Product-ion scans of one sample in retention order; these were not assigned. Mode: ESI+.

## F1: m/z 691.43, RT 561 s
strong (>30%): 691.42
medium (5-30%): 158.96 226.96 301.19 337.27 688.75
weak (<5%): 197.97 249.17 277.85 288.92 320.87 353.30 356.91 368.24 419.89 430.91 444.87 480.57 504.17 519.21 530.78 558.18 627.75 653.59 658.38 659.42 683.64 687.95

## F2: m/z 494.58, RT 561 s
strong (>30%): 494.57
medium (5-30%): 154.98 203.59 226.96 242.28 251.10 269.90 288.08 288.83 288.92 353.09 358.29 381.30 390.28 426.81 430.90 491.66 492.55 494.63 494.72

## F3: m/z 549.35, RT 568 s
strong (>30%): 549.34
medium (5-30%): 90.36 123.12 139.07 167.07 179.07 185.08 189.05 207.06 225.07 226.97 298.34 309.15 379.21 495.74 547.38 549.44 549.48
weak (<5%): 70.23 94.63 95.09 143.07 152.08 161.06 163.08 358.15 366.91 370.88 437.21 454.76 470.07 496.72 508.67 529.19 540.74 544.40

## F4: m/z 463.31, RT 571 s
strong (>30%): 463.30
weak (<5%): 77.13 131.14 158.96 177.11 182.05 184.84 214.25 221.27 225.08 226.96 234.85 270.16 279.42 297.57 308.30 311.92 330.86 349.31 351.18 368.18 370.14 373.23 413.73 418.38 419.31 429.40 430.47 433.51 441.06 460.78 460.88 461.81 463.08 463.19 463.41

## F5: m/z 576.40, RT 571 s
strong (>30%): 576.38
medium (5-30%): 133.09 226.95 228.96 287.31 301.21 308.89 362.92 392.85 395.16 405.26 405.32 442.87 443.91 447.24 481.30 482.87 489.84 515.32 519.45 535.04 557.01 568.83 573.39 573.44 573.48 574.40
weak (<5%): 574.87

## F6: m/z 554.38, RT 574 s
strong (>30%): 554.37
medium (5-30%): 158.96 165.06 168.07 178.11 185.08 200.95 216.92 223.06 226.95 227.11 240.06 257.06 298.91 309.19 315.14 351.18 352.80 353.91 425.24 438.76 439.23 441.29 481.29 484.35 490.88 510.96 515.29 522.35 529.01 543.88 550.46 551.35 551.56 552.36 554.57

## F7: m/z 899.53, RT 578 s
strong (>30%): 899.51
medium (5-30%): 158.97 219.92 220.93 226.95 235.13 241.06 251.15 263.92 288.92 308.81 329.24 356.91 358.29 362.92 395.92 428.93 463.30 474.73 476.14 492.91 558.54 605.43 633.13 665.77 696.84 707.80 740.75 760.82 761.85 764.83 768.47 807.26 896.82 897.78 899.15

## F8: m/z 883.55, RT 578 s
strong (>30%): 883.53
medium (5-30%): 158.96 226.95 306.91 329.25 387.17 436.35 436.80 554.76 650.78 744.87 798.05 813.76 815.54 840.75
weak (<5%): 219.17 262.14 320.85 466.54 477.75 490.30 503.35 590.79 605.34 744.77 782.75 853.38 883.84

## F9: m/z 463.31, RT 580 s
strong (>30%): 219.10 226.95 242.29 243.30 246.98 305.19 360.21 374.88 380.17 382.21 418.37 447.39 459.24 463.30
medium (5-30%): 85.84 115.96 158.96 169.59 176.01 190.97 259.92 268.22 272.34 324.18 329.24 330.26 339.09 348.66 353.86 356.07 361.19 362.31 370.17 385.81 401.23 443.22

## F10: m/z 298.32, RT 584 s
strong (>30%): 298.31
medium (5-30%): 184.89 274.21
weak (<5%): 88.91 96.90 115.96 137.14 168.14 178.98 190.92 198.19 215.90 252.87 258.39 273.14 275.19 291.29

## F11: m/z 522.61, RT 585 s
strong (>30%): 522.60
medium (5-30%): 184.89 222.11 271.31 320.86 354.53 459.77 462.39 487.00 488.34 505.13 520.59
weak (<5%): 176.94 226.95 252.88 270.31 282.14 360.90 382.20 433.16 457.83 489.50 519.30 522.36

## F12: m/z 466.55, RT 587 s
strong (>30%): 466.53
medium (5-30%): 466.32 466.83
weak (<5%): 111.38 215.04 219.10 226.95 227.38 240.27 242.18 242.28 246.97 263.23 270.31 308.50 330.25 330.92 331.92 332.81 351.18 353.30 359.20 366.08 382.89 383.29 399.80 427.28 430.76 464.31

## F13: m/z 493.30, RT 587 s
strong (>30%): 165.33 173.10 218.92 242.18 242.28 243.28 256.27 270.31 270.52 288.92 299.24 318.79 320.86 346.78 356.90 359.90 406.79 423.09 426.74 431.47 438.77 447.79 454.91 456.96 491.25 491.33 493.29 493.55 493.59

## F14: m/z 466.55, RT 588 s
strong (>30%): 466.53
medium (5-30%): 466.31 466.82
weak (<5%): 135.05 214.25 215.48 222.04 226.96 228.81 232.93 242.28 243.28 243.94 249.14 265.97 288.58 312.08 319.08 320.33 326.62 342.20 351.20 351.86 351.99 352.80 353.44 377.68 390.62 410.74 421.12 463.31 463.78 464.19 464.30 466.46 466.72

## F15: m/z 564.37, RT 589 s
strong (>30%): 105.07 114.54 151.07 158.96 180.08 197.08 204.10 215.09 222.10 223.10 226.95 331.19 362.92 378.86 424.88 429.73 431.91 432.28 503.33 527.73 561.38 564.36
medium (5-30%): 101.28 135.00 135.07 152.08 179.07 278.19 280.15 282.31 298.31 330.85 391.22 516.90 537.67 562.35

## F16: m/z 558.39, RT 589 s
strong (>30%): 558.38
medium (5-30%): 50.51 69.29 155.17 162.14 180.35 220.93 243.02 258.28 263.12 263.16 283.29 288.92 301.13 302.70 324.24 329.84 338.14 352.90 360.46 390.26 401.65 421.92 424.89 431.09 434.39 446.25 447.26 448.26 488.17 488.87 493.88 500.30 555.36 555.87 558.55

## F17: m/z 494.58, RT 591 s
strong (>30%): 494.57
medium (5-30%): 226.95 288.92 492.55 494.29
weak (<5%): 135.87 167.05 184.88 236.92 242.29 247.78 253.10 257.93 258.51 268.25 270.31 271.31 282.31 294.94 300.15 323.76 337.25 350.86 359.95 383.94 397.30 397.78 426.80 430.90 450.53 461.26 477.25 491.37 492.37 492.40 494.69

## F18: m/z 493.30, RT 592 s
strong (>30%): 493.29
weak (<5%): 113.31 132.99 149.28 185.54 226.95 241.99 288.92 292.96 310.83 316.80 351.66 382.01 392.75 410.36 437.01 453.78 491.38 493.23 493.55

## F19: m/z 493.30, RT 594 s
strong (>30%): 493.29
medium (5-30%): 153.05 171.07 216.93 220.93 232.94 237.11 288.92 460.79 491.33
weak (<5%): 48.08 140.14 155.14 191.00 191.76 242.29 271.31 289.93 294.94 325.80 353.27 353.68 378.84 409.12 414.16 417.72 423.37 425.14 446.86 450.28 453.78 460.30 473.42 480.12 488.26 490.54

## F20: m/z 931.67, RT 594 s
strong (>30%): 477.32 478.32
medium (5-30%): 125.05 153.03 153.05 158.97 171.06 173.09 226.95 245.09 261.11 301.21 305.18 320.86 356.90 360.63 362.93 418.29 424.89 430.92 442.88 456.84 464.30 470.79 473.34 474.68 477.40 479.31 480.33 480.55 482.53 663.43 702.89 847.59 912.88 931.61

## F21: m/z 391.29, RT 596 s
strong (>30%): 391.28
medium (5-30%): 138.59 149.02 279.16 346.78 351.29 354.21
weak (<5%): 150.02 153.05 158.97 176.00 202.87 223.94 226.21 236.19 252.89 306.87 323.15 328.14 347.29 348.60 351.15 364.84 371.96 378.68 386.85 387.55 389.21 389.34 391.35

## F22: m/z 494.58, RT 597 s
strong (>30%): 494.56
medium (5-30%): 182.07 226.95 245.08 245.42 296.83 372.15 414.26 442.20 476.56 477.17 492.55 494.29
weak (<5%): 124.05 189.17 220.93 221.13 242.91 243.25 249.29 270.31 279.04 288.93 310.88 315.30 317.83 334.41 356.92 369.03 381.30 401.78 441.34 491.31 494.19 494.50 494.82

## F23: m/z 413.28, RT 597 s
strong (>30%): 413.26
medium (5-30%): 169.00 301.14 410.47 411.48 413.18
weak (<5%): 98.96 116.90 126.42 265.88 291.08 302.15 316.58 346.31 366.36 370.84 379.82 410.43 411.30

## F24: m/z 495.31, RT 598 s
strong (>30%): 495.30
medium (5-30%): 495.56
weak (<5%): 107.08 158.96 184.89 190.87 206.97 213.10 214.24 226.95 238.94 270.28 270.31 271.31 280.26 284.97 288.92 297.02 318.10 335.08 360.31 370.94 413.26 414.27 417.29 417.56 423.88 429.24 434.22 446.73 463.37 467.41 475.32 493.29 493.43 495.24

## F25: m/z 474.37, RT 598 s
strong (>30%): 249.07 305.13 417.25 474.36
medium (5-30%): 125.06 153.05 173.03 179.28 221.75 250.07 306.13 307.14 360.32 361.19 362.20 413.27 418.26 471.33 472.33 472.49
weak (<5%): 87.80 90.73 128.49 170.97 171.06 186.47 191.77 253.06 254.06 254.25 267.49 282.04 303.71 353.12 450.35 469.14

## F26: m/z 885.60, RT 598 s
strong (>30%): 413.26 495.30 496.30
medium (5-30%): 414.27 497.31 885.57
weak (<5%): 301.14

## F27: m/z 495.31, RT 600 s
strong (>30%): 495.30
medium (5-30%): 226.95 495.57
weak (<5%): 87.61 158.97 195.86 204.57 214.60 240.24 242.25 258.62 270.32 285.73 294.94 312.12 318.79 319.28 344.22 360.33 361.32 399.79 413.26 417.27 427.66 455.20 459.29 460.63 465.44 466.74 474.33 489.36 493.28 494.96 495.01 495.23 495.48

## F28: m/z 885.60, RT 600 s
strong (>30%): 413.26 495.30
medium (5-30%): 414.27 494.56 496.30 497.30 885.58
weak (<5%): 495.57

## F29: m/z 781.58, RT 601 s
strong (>30%): 391.28 413.27
medium (5-30%): 301.14 392.29 414.27
weak (<5%): 279.15

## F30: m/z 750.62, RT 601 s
strong (>30%): 413.26
medium (5-30%): 301.14 391.28 414.27 415.27 709.38 710.39 711.38 712.39
weak (<5%): 360.31 747.57

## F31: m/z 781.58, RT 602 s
strong (>30%): 391.28 413.27 414.27
medium (5-30%): 301.14 392.28 415.27

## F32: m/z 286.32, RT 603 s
strong (>30%): 284.29
medium (5-30%): 286.31

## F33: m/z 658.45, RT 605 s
strong (>30%): 246.15 658.43
medium (5-30%): 81.06 146.07 186.16 186.95 201.12 219.16 226.95 228.14 229.12 247.15 252.87 257.14 261.16 265.15 274.14 275.14 291.96 292.15 314.14 364.23 371.26 374.16 426.26 430.93 435.18 486.28 487.28 522.15 538.37 546.31 598.41 655.53 655.83 658.32

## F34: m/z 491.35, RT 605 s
strong (>30%): 491.33
medium (5-30%): 82.01 88.70 139.08 167.07 202.12 216.93 219.06 222.90 226.94 229.79 240.26 267.28 279.63 288.92 293.27 318.80 342.22 354.88 357.14 380.24 391.29 392.28 394.28 413.26 414.27 422.88 431.31 436.49 454.29 465.82 478.49 488.34 489.32 489.41 489.82

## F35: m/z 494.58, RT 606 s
strong (>30%): 494.56
medium (5-30%): 72.36 160.18 179.72 226.95 248.13 255.05 258.12 270.32 282.86 288.93 315.97 336.81 359.33 392.29 408.20 468.72 491.33 492.34
weak (<5%): 158.96 213.79 233.08 243.29 270.34 274.81 295.13 321.85 360.33 362.93 379.22 393.29 413.27 414.26 442.88 471.80 489.78

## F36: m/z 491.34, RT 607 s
strong (>30%): 99.32 147.11 167.06 186.27 201.01 237.23 264.27 266.14 277.19 284.82 294.88 298.81 391.28 413.27 427.21 489.80 491.38
medium (5-30%): 110.98 158.96 168.11 184.89 216.92 219.02 242.10 270.32 305.12 354.90 392.32 414.27 421.90 442.83 456.94 459.29 482.51 488.37 491.45

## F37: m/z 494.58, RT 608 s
strong (>30%): 494.57
medium (5-30%): 97.10 158.96 226.95 242.28 259.56 269.10 270.31 289.19 290.40 306.66 316.80 318.79 318.87 359.87 383.08 398.84 424.99 445.88 491.33 492.34 492.54 494.39 494.65
weak (<5%): 362.93 436.27 450.02 491.28 494.24

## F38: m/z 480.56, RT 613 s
strong (>30%): 480.55
medium (5-30%): 127.07 148.11 153.06 166.09 167.10 173.03 176.10 192.24 193.05 222.11 226.15 228.26 236.12 242.92 243.93 245.00 250.92 251.15 256.30 272.73 276.20 279.20 285.81 356.26 366.23 371.16 394.26 412.74 413.26 414.27 420.35 454.38 474.95 477.32 478.32

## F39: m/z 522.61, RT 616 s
strong (>30%): 522.60
weak (<5%): 140.06 162.94 184.89 185.89 211.77 233.03 240.27 243.87 268.30 270.31 271.31 288.79 309.19 317.91 320.87 321.32 350.04 352.00 388.85 400.23 411.25 427.28 490.31 499.83 519.33 519.58 519.67 520.42 520.58 520.67 522.40 522.46 522.79 522.90 522.94

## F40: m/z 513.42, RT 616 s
strong (>30%): 513.41
medium (5-30%): 151.07 153.93 200.86 226.95 230.93 233.80 259.13 282.31 284.28 306.89 308.90 313.86 320.86 328.18 337.08 362.92 370.80 403.09 426.80 453.79 475.37 510.35 510.44 510.85 511.31 511.42 511.85 513.57
weak (<5%): 413.27 510.59

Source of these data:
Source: Cyanobacteria
MS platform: maXis
Preparation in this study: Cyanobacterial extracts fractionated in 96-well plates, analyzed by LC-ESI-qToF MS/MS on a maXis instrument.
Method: LC-ESI-qToF MS/MS, maXis
Dataset: Cyanobacteria
